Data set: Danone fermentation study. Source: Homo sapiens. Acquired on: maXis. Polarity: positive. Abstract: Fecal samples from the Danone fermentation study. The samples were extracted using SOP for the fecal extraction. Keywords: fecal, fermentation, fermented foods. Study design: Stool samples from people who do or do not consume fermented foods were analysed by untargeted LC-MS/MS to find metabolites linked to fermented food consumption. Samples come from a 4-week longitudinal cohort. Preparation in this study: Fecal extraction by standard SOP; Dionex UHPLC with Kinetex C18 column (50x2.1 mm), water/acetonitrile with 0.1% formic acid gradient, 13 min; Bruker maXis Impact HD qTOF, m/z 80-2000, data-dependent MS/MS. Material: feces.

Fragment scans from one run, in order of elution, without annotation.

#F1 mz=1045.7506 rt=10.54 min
peak_mz  RelativeIntensity
1045.7465  1.00
1044.2266  0.43
1042.2554  0.14
1027.7030  0.18
1024.7051  0.14
1023.6886  0.24
854.5693  0.12
853.5862  0.20
796.5386  0.15
679.4540  0.26
621.4218  0.12
447.2937  0.14
117.0896  0.16
99.0802  0.17

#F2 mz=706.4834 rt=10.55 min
peak_mz  RelativeIntensity
706.4808  1.00
704.8283  0.08
704.4919  0.09
679.4609  0.03
496.3267  0.03
447.2907  0.03
438.2876  0.03
389.2496  0.02
365.1339  0.07
305.8708  0.03
267.1767  0.03
247.8295  0.02
157.1219  0.03
117.0905  0.04

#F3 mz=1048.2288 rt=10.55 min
peak_mz  RelativeIntensity
1048.2233  1.00
1046.6982  0.18
1046.2583  0.05
1045.7482  0.07
1045.2423  0.09
1044.7206  0.03
911.6310  0.02
795.5352  0.03
737.5075  0.02
564.3726  0.02
505.3292  0.02
337.0991  0.01
117.0890  0.02
87.0433  0.03

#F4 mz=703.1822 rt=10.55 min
peak_mz  RelativeIntensity
679.4567  0.97
563.3754  0.77
505.3308  0.88
496.3338  0.58
467.3083  0.66
438.2856  1.00
389.2502  0.62
365.1328  0.77
325.2187  0.53
267.1760  0.70
247.8243  0.54
186.1226  0.58
117.0907  0.88
81.0297  0.73

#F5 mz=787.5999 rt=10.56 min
peak_mz  RelativeIntensity
787.5987  0.71
786.0099  0.54
785.5180  1.00
784.5306  0.12
784.2040  0.18
784.0591  0.10
783.8711  0.18
783.5114  0.11
747.4856  0.12
457.9254  0.08
215.1502  0.07
187.0357  0.96
124.0857  0.22
87.0430  0.15

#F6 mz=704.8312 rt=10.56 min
peak_mz  RelativeIntensity
704.8306  1.00
679.4578  0.28
505.3326  0.21
467.3067  0.21
447.2943  0.21
389.2532  0.19
365.1360  0.47
363.9124  0.19
325.2190  0.30
267.1742  0.32
215.1452  0.25
186.1242  0.22
175.1344  0.24
99.0792  0.26

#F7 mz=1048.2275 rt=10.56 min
peak_mz  RelativeIntensity
1048.2280  1.00
1046.7079  0.15
1046.2653  0.10
1045.7526  0.13
1045.2397  0.07
1044.2291  0.06
854.5982  0.02
853.5875  0.02
795.5494  0.03
737.4971  0.02
679.4630  0.02
563.3773  0.02
117.0850  0.02
87.0437  0.03

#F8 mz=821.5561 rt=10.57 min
peak_mz  RelativeIntensity
821.5450  1.00
819.9009  0.28
819.3868  0.11
819.2050  0.09
818.5812  0.20
806.2147  0.23
803.9113  0.17
803.5665  0.22
803.0235  0.12
787.5362  0.09
786.0305  0.11
706.8337  0.10
531.3215  0.10
87.0426  0.29

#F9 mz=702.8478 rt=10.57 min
peak_mz  RelativeIntensity
699.4713  1.00
679.4520  0.74
621.4146  0.88
563.3748  0.84
505.3321  0.75
447.2904  0.88
409.2693  0.86
389.2499  0.70
380.2442  0.62
365.1326  0.82
351.2180  0.72
247.8274  0.67
186.1234  0.64
117.0901  0.97

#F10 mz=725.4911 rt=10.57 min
peak_mz  RelativeIntensity
725.4845  0.54
723.8467  0.09
723.5020  0.16
723.1682  0.11
721.6130  0.09
707.1354  0.13
706.8165  0.16
706.4862  0.67
706.1461  0.37
687.4440  0.13
686.4463  0.22
685.4336  1.00
495.2770  0.10
200.1253  0.11

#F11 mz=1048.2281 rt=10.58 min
peak_mz  RelativeIntensity
1048.2267  1.00
1046.7063  0.12
1046.6082  0.01
1046.2506  0.11
1045.7495  0.14
1045.2451  0.09
1044.7179  0.04
1044.2012  0.02
1027.7081  0.01
969.6673  0.02
853.5760  0.02
621.4072  0.02
563.3765  0.02
157.1207  0.01

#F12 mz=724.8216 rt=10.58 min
peak_mz  RelativeIntensity
724.8286  0.82
723.0238  0.14
721.5044  0.17
706.8199  0.28
706.4889  0.47
706.1483  0.28
686.4412  0.54
686.3580  0.11
685.4314  1.00
584.1961  0.10
371.2325  0.11
298.8469  0.09
117.0906  0.10
87.0434  0.24

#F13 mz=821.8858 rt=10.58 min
peak_mz  RelativeIntensity
821.8851  1.00
820.2292  0.39
819.8958  0.21
819.6107  0.09
819.5677  0.07
818.5702  0.16
806.8669  0.07
803.8760  0.07
803.5570  0.13
803.2242  0.19
802.8762  0.18
507.3468  0.07
452.2814  0.07
371.2356  0.06

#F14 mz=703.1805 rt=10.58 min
peak_mz  RelativeIntensity
679.4548  0.71
621.4150  0.83
563.3705  0.66
505.3336  0.67
467.3054  0.64
447.2918  0.85
438.2852  1.00
409.2654  0.76
365.1357  0.83
305.8715  0.70
247.8286  0.81
175.1314  0.52
117.0909  0.96
81.0318  0.52

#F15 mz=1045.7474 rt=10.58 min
peak_mz  RelativeIntensity
1045.7432  1.00
1028.7101  0.13
1024.6978  0.13
969.6758  0.20
911.6110  0.21
795.5417  0.19
679.4597  0.17
621.4136  0.31
563.3766  0.19
389.2518  0.17
351.2408  0.13
175.1338  0.34
117.0923  0.23
99.0833  0.17

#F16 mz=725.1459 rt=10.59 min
peak_mz  RelativeIntensity
725.1542  1.00
723.4973  0.33
723.1572  0.12
723.0129  0.09
721.5776  0.08
707.1630  0.13
706.8157  0.23
706.4857  0.42
706.1473  0.29
686.4410  0.26
685.4358  0.89
200.1208  0.10
87.0429  0.13
81.0308  0.08

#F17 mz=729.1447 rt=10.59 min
peak_mz  RelativeIntensity
727.4668  0.74
726.5919  0.10
726.5046  0.23
726.1502  0.43
725.8271  0.65
725.4900  0.55
725.1522  0.34
707.4780  0.31
707.1467  0.29
706.8177  0.70
706.4852  0.80
706.1462  1.00
686.4390  0.69
685.4317  0.82

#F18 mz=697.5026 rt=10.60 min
peak_mz  RelativeIntensity
559.5162  0.43
496.3307  0.63
467.8212  0.43
467.3075  0.56
447.2946  0.65
429.2844  0.54
409.2625  0.37
380.2430  0.61
267.1750  0.44
247.8280  0.40
186.1207  0.38
117.0902  1.00
115.0787  0.40
99.0800  0.37

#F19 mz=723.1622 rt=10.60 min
peak_mz  RelativeIntensity
723.1617  0.14
721.6248  0.20
721.5694  0.11
721.5100  0.23
720.8212  0.13
719.9940  0.12
717.4252  0.10
706.1387  0.10
686.4281  0.27
685.4357  1.00
243.9327  0.12
163.0948  0.10
87.0436  0.20
81.0303  0.11

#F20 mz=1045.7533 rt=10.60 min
peak_mz  RelativeIntensity
1045.7522  1.00
1044.2256  0.33
1042.7609  0.26
1027.7015  0.16
911.6345  0.17
795.5492  0.20
737.5001  0.34
680.4657  0.21
679.4534  0.16
621.4252  0.25
563.3745  0.16
447.2931  0.19
117.0893  0.39
87.0431  0.16

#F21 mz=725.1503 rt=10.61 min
peak_mz  RelativeIntensity
725.1514  1.00
723.5040  0.29
723.1612  0.19
722.5179  0.14
721.6049  0.08
721.4937  0.07
707.1541  0.09
706.8154  0.19
706.4869  0.36
706.1493  0.36
687.4485  0.08
686.4368  0.27
685.4361  0.57
87.0428  0.21

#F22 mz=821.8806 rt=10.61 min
peak_mz  RelativeIntensity
821.8856  1.00
820.2345  0.32
819.9039  0.25
818.2365  0.08
806.8812  0.08
803.8155  0.07
803.5540  0.26
803.2142  0.22
802.8868  0.09
706.4926  0.10
417.2447  0.08
257.1606  0.08
87.0432  0.17
81.0298  0.08

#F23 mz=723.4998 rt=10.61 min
peak_mz  RelativeIntensity
723.5101  0.37
721.6051  0.31
721.5298  0.23
721.4996  0.15
706.8159  0.19
706.4666  0.22
706.1569  0.22
686.4418  0.45
685.4291  1.00
338.1097  0.15
229.1482  0.15
175.1361  0.16
99.0793  0.15
81.0311  0.12

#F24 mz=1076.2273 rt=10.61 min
peak_mz  RelativeIntensity
1076.2266  1.00
1073.7283  0.09
1073.2675  0.08
1072.2993  0.09
1058.6785  0.07
1053.2257  0.07
1052.7621  0.07
1049.2329  0.08
1048.7456  0.09
1048.2405  0.10
1047.7228  0.19
229.1405  0.07
145.0835  0.06
87.0437  0.17

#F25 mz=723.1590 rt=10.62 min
peak_mz  RelativeIntensity
721.6187  0.16
721.5695  0.13
721.5089  0.42
720.8065  0.12
720.4991  0.18
719.9893  0.13
719.4669  0.11
706.4821  0.16
706.1428  0.12
686.4341  0.26
685.4338  1.00
663.4464  0.19
117.0901  0.19
87.0423  0.26

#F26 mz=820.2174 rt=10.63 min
peak_mz  RelativeIntensity
820.2214  1.00
818.5809  0.56
817.5889  0.45
816.0533  0.58
806.5572  0.28
803.5546  0.27
803.2418  0.32
802.9104  0.41
786.0316  0.24
767.8776  0.27
707.5059  0.25
706.1603  0.45
337.1010  0.38
117.0873  0.43

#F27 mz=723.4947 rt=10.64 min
peak_mz  RelativeIntensity
723.4939  0.72
721.8525  0.20
721.5121  0.28
720.4968  0.17
719.9974  0.14
706.4880  0.31
706.1508  0.26
686.4426  0.37
685.4294  1.00
258.1565  0.14
229.1426  0.14
203.1308  0.13
200.1207  0.21
87.0445  0.53

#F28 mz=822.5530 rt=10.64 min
peak_mz  RelativeIntensity
820.9138  0.73
820.5635  1.00
820.2399  0.64
820.0530  0.21
819.9064  0.43
819.5989  0.25
818.5842  0.21
816.9030  0.18
803.5604  0.25
803.2253  0.39
785.5263  0.27
706.4830  0.18
525.3479  0.22
87.0464  0.46

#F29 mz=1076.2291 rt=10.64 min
peak_mz  RelativeIntensity
1076.2212  1.00
1074.2347  0.08
1073.7375  0.20
1073.2490  0.07
1053.2076  0.05
1052.7227  0.07
1049.3041  0.04
1049.2303  0.04
1048.2185  0.06
1047.7351  0.06
1046.6963  0.05
821.8959  0.04
99.0803  0.05
87.0415  0.16

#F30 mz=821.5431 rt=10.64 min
peak_mz  RelativeIntensity
821.5484  1.00
819.8959  0.24
818.8895  0.10
818.5761  0.09
818.3104  0.05
818.0532  0.05
803.5638  0.07
803.2084  0.14
802.8491  0.06
661.4519  0.05
233.1744  0.05
229.1464  0.05
200.1234  0.06
87.0442  0.10
